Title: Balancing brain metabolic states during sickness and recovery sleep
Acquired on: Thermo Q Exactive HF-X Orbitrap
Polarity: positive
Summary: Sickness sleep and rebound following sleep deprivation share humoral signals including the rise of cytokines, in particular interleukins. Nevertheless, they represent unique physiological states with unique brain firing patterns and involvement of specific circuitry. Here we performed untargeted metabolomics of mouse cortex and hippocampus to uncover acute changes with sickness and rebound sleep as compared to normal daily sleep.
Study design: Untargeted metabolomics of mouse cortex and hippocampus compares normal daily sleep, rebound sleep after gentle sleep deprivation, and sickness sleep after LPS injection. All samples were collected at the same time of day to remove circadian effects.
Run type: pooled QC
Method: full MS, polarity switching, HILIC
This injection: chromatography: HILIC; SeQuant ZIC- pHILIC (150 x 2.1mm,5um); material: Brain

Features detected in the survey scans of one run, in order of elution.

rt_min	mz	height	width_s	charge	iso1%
10.50	212.1028	3.0e5	16	-	-
10.52	529.9847	9.7e5	10	-	-
10.52	529.9721	7.5e5	8	1	24
10.52	683.9665	5.1e5	9	-	-
10.54	427.0949	1.3e6	8	1	15
10.54	422.0356	1.1e6	11	1	11
10.54	871.0602	7.4e5	7	-	-
10.56	727.1228	1.5e6	7	1	21
10.56	768.0669	5.4e5	6	-	-
10.56	442.0422	5.1e5	8	-	-
10.56	262.0504	4.0e5	27	-	-
10.56	365.0621	3.6e5	10	-	-
10.56	522.0086	3.5e5	10	-	-
10.56	91.0148	3.2e5	9	-	-
10.56	302.0595	2.9e5	9	-	-
10.58	386.0469	2.0e6	10	1	12
10.58	540.0290	1.5e6	10	1	11
10.58	212.0890	6.3e5	38	-	-
10.58	538.0830	5.7e5	8	-	-
10.58	562.0105	4.0e5	9	-	-
10.60	581.9857	2.6e5	11	-	-
10.63	243.0740	1.6e6	10	1	6
10.63	624.0945	2.7e5	7	-	-
10.65	122.0812	3.2e6	37	-	-
10.65	124.0869	2.6e6	62	-	-
10.65	234.0770	4.3e5	35	-	-
10.65	212.1213	3.8e5	28	-	-
10.65	320.1086	3.7e5	8	-	-
10.65	128.0706	2.8e5	11	-	-
10.67	242.6419	1.7e6	9	2	19
10.67	744.0820	8.4e5	7	1	30
10.69	98.9842	4.1e6	10	-	-
10.69	278.0634	3.6e6	8	1	5
10.69	283.0187	3.0e6	7	-	-
10.69	225.0158	2.1e6	7	1	5
10.69	127.0390	1.9e6	8	-	-
10.69	521.0663	1.5e6	6	1	15
10.69	207.0053	8.5e5	8	-	-
10.69	372.5445	6.0e5	8	-	-
10.69	298.9926	3.7e5	6	-	-
10.69	109.0284	3.0e5	8	-	-
10.69	543.0482	3.0e5	6	-	-
10.69	260.0764	2.6e5	7	-	-
10.71	458.9824	5.3e5	7	-	-
10.71	339.0140	5.1e5	8	-	-
10.71	205.1182	4.2e5	8	-	-
10.71	375.1142	4.1e5	7	-	-
10.71	478.9567	3.0e5	7	-	-
10.71	364.0998	2.7e5	7	-	-
10.71	360.1497	2.6e5	9	-	-
10.73	327.0796	5.7e6	5	1	9
10.73	437.0006	2.5e6	8	-	-
10.73	263.0871	2.1e6	8	-	-
10.73	343.0535	1.3e6	5	-	-
10.73	205.0026	4.2e5	8	-	-
10.73	236.9379	3.6e5	12	-	-
10.73	636.9099	2.6e5	5	-	-
10.75	408.1609	2.0e6	6	1	15
10.75	254.9482	4.6e5	9	-	-
10.75	612.9643	4.1e5	5	-	-
10.75	214.9271	2.9e5	6	-	-
10.77	84.0444	4.6e6	7	1	6
10.77	287.0871	2.4e6	6	-	-
10.77	102.0549	1.5e6	8	-	-
10.77	552.8443	1.5e6	4	-	-
10.77	621.3176	9.1e5	12	-	-
10.77	621.1923	9.1e5	20	-	-
10.77	76.2730	7.8e5	7	-	-
10.77	241.0816	7.2e5	6	-	-
10.77	158.0448	7.0e5	10	-	-
10.77	621.5680	6.5e5	4	-	-
10.77	212.0903	6.0e5	3	-	-
10.77	76.2737	6.0e5	7	-	-
10.77	550.8807	5.3e5	6	-	-
10.77	709.7902	5.0e5	10	-	-
10.77	306.0948	3.8e5	7	-	-
10.77	245.0767	3.6e5	7	-	-
10.77	136.0393	3.5e5	6	-	-
10.78	621.4431	1.1e6	11	-	-
10.78	710.3630	5.2e5	9	-	-
10.78	621.6932	3.2e5	10	-	-
10.78	447.1163	2.6e5	82	-	-
10.80	176.9515	4.9e6	4	-	-
10.80	193.9750	2.3e6	11	-	-
10.80	710.0765	1.3e6	10	-	-
10.80	95.9962	1.2e6	4	-	-
10.80	88.0393	4.4e5	6	-	-
10.80	249.0717	3.7e5	6	-	-
10.80	362.9640	3.1e5	8	-	-
10.82	176.9660	5.6e6	10	-	-
10.82	176.9649	3.4e6	8	-	-
10.82	352.8791	2.1e6	10	-	-
10.82	187.0003	1.1e6	8	-	-
10.82	351.0145	4.4e5	12	-	-
10.82	259.9751	4.3e5	18	-	-
10.82	108.0807	3.2e5	28	-	-
10.84	195.0011	4.6e6	17	-	-
10.84	97.0048	7.9e5	6	-	-
10.84	177.6575	7.4e5	17	-	-
10.84	176.2887	6.8e5	12	-	-
